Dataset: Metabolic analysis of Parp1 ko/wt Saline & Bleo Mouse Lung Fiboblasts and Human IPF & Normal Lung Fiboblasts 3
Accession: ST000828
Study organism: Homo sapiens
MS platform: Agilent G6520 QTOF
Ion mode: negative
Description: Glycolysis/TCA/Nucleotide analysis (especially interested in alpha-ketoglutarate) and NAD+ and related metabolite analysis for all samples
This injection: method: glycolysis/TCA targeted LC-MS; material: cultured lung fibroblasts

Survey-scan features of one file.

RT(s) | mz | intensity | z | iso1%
252 | 909.548 | 1.3e3 | 1 | 64
252 | 199.158 | 7.3e2 | - | -
252 | 481.958 | 6.8e2 | - | -
252 | 183.004 | 6.7e2 | - | -
252 | 242.219 | 6.1e2 | - | -
253 | 509.319 | 1.4e3 | - | -
253 | 895.563 | 7.9e2 | - | -
253 | 235.182 | 7.4e2 | - | -
253 | 259.241 | 5.5e2 | - | -
254 | 912.563 | 1.1e3 | - | -
254 | 135.045 | 5.7e2 | - | -
254 | 899.572 | 5.6e2 | - | -
255 | 507.302 | 1.3e3 | - | -
255 | 271.088 | 7.9e2 | - | -
255 | 301.369 | 6.6e2 | - | -
255 | 422.229 | 6.1e2 | - | -
256 | 171.101 | 1.5e3 | - | -
256 | 131.034 | 1.1e3 | - | -
256 | 149.044 | 6.6e2 | - | -
257 | 249.034 | 9.0e2 | - | -
257 | 185.153 | 6.4e2 | - | -
257 | 269.085 | 6.0e2 | - | -
258 | 319.238 | 1.5e3 | - | -
258 | 462.310 | 7.9e2 | - | -
259 | 377.236 | 1.4e3 | - | -
259 | 481.282 | 1.3e3 | - | -
259 | 873.556 | 8.0e2 | - | -
259 | 844.537 | 6.8e2 | - | -
259 | 212.087 | 6.2e2 | - | -
260 | 882.521 | 1.2e3 | - | -
260 | 242.077 | 9.6e2 | - | -
261 | 281.144 | 8.3e2 | - | -
261 | 293.244 | 7.7e2 | - | -
261 | 195.066 | 7.3e2 | - | -
261 | 485.305 | 7.0e2 | - | -
261 | 225.076 | 6.8e2 | - | -
261 | 271.083 | 5.9e2 | - | -
262 | 85.029 | 1.5e3 | - | -
262 | 312.162 | 1.2e3 | - | -
262 | 317.224 | 1.2e3 | - | -
262 | 459.296 | 8.9e2 | - | -
262 | 353.215 | 5.5e2 | - | -
263 | 978.983 | 1.1e3 | - | -
263 | 999.020 | 1.0e3 | - | -
263 | 860.534 | 9.8e2 | - | -
263 | 935.957 | 7.9e2 | - | -
263 | 709.940 | 7.2e2 | - | -
263 | 962.994 | 7.1e2 | - | -
263 | 868.541 | 6.9e2 | - | -
263 | 858.975 | 5.8e2 | - | -
264 | 481.289 | 1.3e3 | - | -
264 | 897.569 | 7.5e2 | - | -
264 | 365.141 | 7.1e2 | - | -
264 | 301.371 | 6.4e2 | - | -
264 | 179.177 | 6.0e2 | - | -
265 | 315.211 | 7.8e2 | - | -
266 | 855.509 | 1.3e3 | 1 | 52
266 | 305.014 | 9.0e2 | - | -
266 | 177.039 | 7.4e2 | - | -
267 | 337.202 | 1.2e3 | - | -
268 | 306.246 | 1.6e3 | - | -
268 | 299.131 | 1.1e3 | - | -
268 | 275.171 | 1.0e3 | - | -
268 | 913.576 | 8.8e2 | 1 | 52
268 | 209.080 | 8.1e2 | - | -
268 | 258.236 | 6.4e2 | - | -
269 | 235.178 | 8.9e2 | - | -
269 | 862.552 | 7.6e2 | - | -
270 | 268.233 | 1.4e3 | - | -
270 | 843.534 | 1.2e3 | - | -
270 | 889.566 | 1.1e3 | - | -
270 | 342.156 | 9.7e2 | - | -
270 | 230.992 | 8.2e2 | - | -
270 | 258.240 | 6.9e2 | - | -
270 | 311.295 | 6.7e2 | - | -
270 | 766.536 | 6.5e2 | - | -
270 | 834.517 | 5.7e2 | - | -
270 | 1036.067 | 5.7e2 | - | -
271 | 285.261 | 1.2e3 | - | -
271 | 873.549 | 8.5e2 | 1 | 44
271 | 380.990 | 5.6e2 | - | -
272 | 259.101 | 7.2e2 | - | -
273 | 833.515 | 1.0e3 | - | -
273 | 436.299 | 7.8e2 | - | -
273 | 327.163 | 6.6e2 | - | -
273 | 1005.009 | 6.2e2 | - | -
273 | 195.069 | 6.2e2 | - | -
273 | 388.819 | 5.8e2 | - | -
274 | 835.532 | 1.0e3 | - | -
275 | 861.546 | 1.5e3 | - | -
275 | 356.173 | 7.5e2 | - | -
275 | 349.206 | 7.4e2 | - | -
275 | 283.415 | 7.0e2 | - | -
276 | 239.197 | 1.3e3 | - | -
276 | 559.300 | 1.2e3 | - | -
276 | 342.160 | 1.1e3 | - | -
276 | 223.022 | 9.9e2 | - | -
276 | 357.929 | 9.5e2 | - | -
276 | 777.559 | 7.3e2 | - | -
276 | 1040.309 | 7.1e2 | - | -
276 | 387.014 | 6.7e2 | - | -
276 | 469.946 | 6.6e2 | - | -
276 | 873.558 | 6.6e2 | - | -
276 | 839.999 | 6.5e2 | - | -
276 | 319.231 | 6.2e2 | - | -
276 | 340.204 | 5.9e2 | - | -
276 | 1177.241 | 5.7e2 | - | -
277 | 208.071 | 1.1e3 | - | -
277 | 749.516 | 8.0e2 | 1 | 40
277 | 135.892 | 7.2e2 | - | -
277 | 192.958 | 6.6e2 | - | -
278 | 241.072 | 1.2e3 | - | -
278 | 285.267 | 1.1e3 | - | -
278 | 270.252 | 1.1e3 | - | -
278 | 340.992 | 8.2e2 | - | -
278 | 271.085 | 7.6e2 | - | -
278 | 183.005 | 7.4e2 | - | -
279 | 128.035 | 1.2e3 | - | -
279 | 257.148 | 1.1e3 | - | -
279 | 513.224 | 7.6e2 | - | -
279 | 151.051 | 7.3e2 | - | -
279 | 481.968 | 5.7e2 | - | -
280 | 325.185 | 1.0e3 | - | -
280 | 345.240 | 6.6e2 | - | -
281 | 172.956 | 9.7e2 | - | -
281 | 253.140 | 8.2e2 | - | -
281 | 71.015 | 7.1e2 | - | -
282 | 171.101 | 9.5e2 | - | -
283 | 209.154 | 1.1e3 | - | -
283 | 209.071 | 7.1e2 | - | -
283 | 349.203 | 5.7e2 | - | -
284 | 221.050 | 8.7e2 | - | -
284 | 201.033 | 6.3e2 | - | -
284 | 323.187 | 6.1e2 | - | -
284 | 307.264 | 5.9e2 | - | -
285 | 511.300 | 1.2e3 | - | -
285 | 257.139 | 9.9e2 | - | -
285 | 603.959 | 8.7e2 | - | -
285 | 757.976 | 8.0e2 | - | -
285 | 1040.321 | 7.3e2 | - | -
285 | 984.991 | 7.0e2 | - | -
285 | 166.047 | 6.4e2 | - | -
285 | 275.054 | 5.8e2 | - | -
286 | 305.022 | 1.1e3 | - | -
286 | 151.054 | 7.7e2 | - | -
286 | 226.076 | 5.6e2 | - | -
288 | 558.290 | 1.3e3 | - | -
288 | 698.616 | 6.5e2 | - | -
289 | 449.326 | 5.6e2 | - | -
290 | 533.285 | 1.5e3 | 1 | 35
290 | 152.932 | 6.8e2 | - | -
291 | 328.238 | 6.5e2 | - | -
291 | 271.085 | 5.7e2 | - | -
292 | 195.138 | 1.4e3 | - | -
292 | 241.069 | 7.2e2 | - | -
293 | 247.167 | 8.9e2 | - | -
293 | 271.227 | 7.7e2 | - | -
293 | 248.042 | 6.4e2 | - | -
293 | 181.067 | 6.2e2 | - | -
294 | 1031.013 | 9.6e2 | - | -
294 | 297.150 | 7.1e2 | - | -
294 | 699.622 | 5.8e2 | - | -
295 | 508.278 | 9.3e2 | - | -
295 | 298.998 | 7.9e2 | - | -
295 | 269.138 | 6.3e2 | - | -
295 | 151.050 | 6.2e2 | - | -
296 | 181.062 | 8.1e2 | - | -
296 | 154.945 | 7.9e2 | - | -
296 | 229.207 | 6.6e2 | - | -
296 | 225.077 | 6.2e2 | - | -
297 | 1008.003 | 1.3e3 | - | -
297 | 447.133 | 1.2e3 | - | -
297 | 347.008 | 1.0e3 | - | -
297 | 335.231 | 7.1e2 | - | -
297 | 152.036 | 6.1e2 | - | -
297 | 209.070 | 5.7e2 | - | -
298 | 247.169 | 7.6e2 | - | -
298 | 129.090 | 7.4e2 | - | -
298 | 177.039 | 7.1e2 | - | -
300 | 150.051 | 1.4e3 | - | -
300 | 481.255 | 7.3e2 | - | -
300 | 320.230 | 6.4e2 | - | -
300 | 861.554 | 6.1e2 | - | -
301 | 305.017 | 1.3e3 | - | -
301 | 785.977 | 1.1e3 | - | -
301 | 223.023 | 9.1e2 | - | -
301 | 345.007 | 9.0e2 | - | -
301 | 223.168 | 8.4e2 | - | -
301 | 321.235 | 7.2e2 | - | -
301 | 201.036 | 6.7e2 | - | -
301 | 969.007 | 6.6e2 | - | -
301 | 142.021 | 6.0e2 | - | -
302 | 235.177 | 1.0e3 | - | -
302 | 329.248 | 6.6e2 | - | -
303 | 241.144 | 1.2e3 | - | -
303 | 251.096 | 1.1e3 | - | -
303 | 484.178 | 6.4e2 | - | -
303 | 985.003 | 6.2e2 | - | -
304 | 181.006 | 7.1e2 | - | -
305 | 214.188 | 9.9e2 | - | -
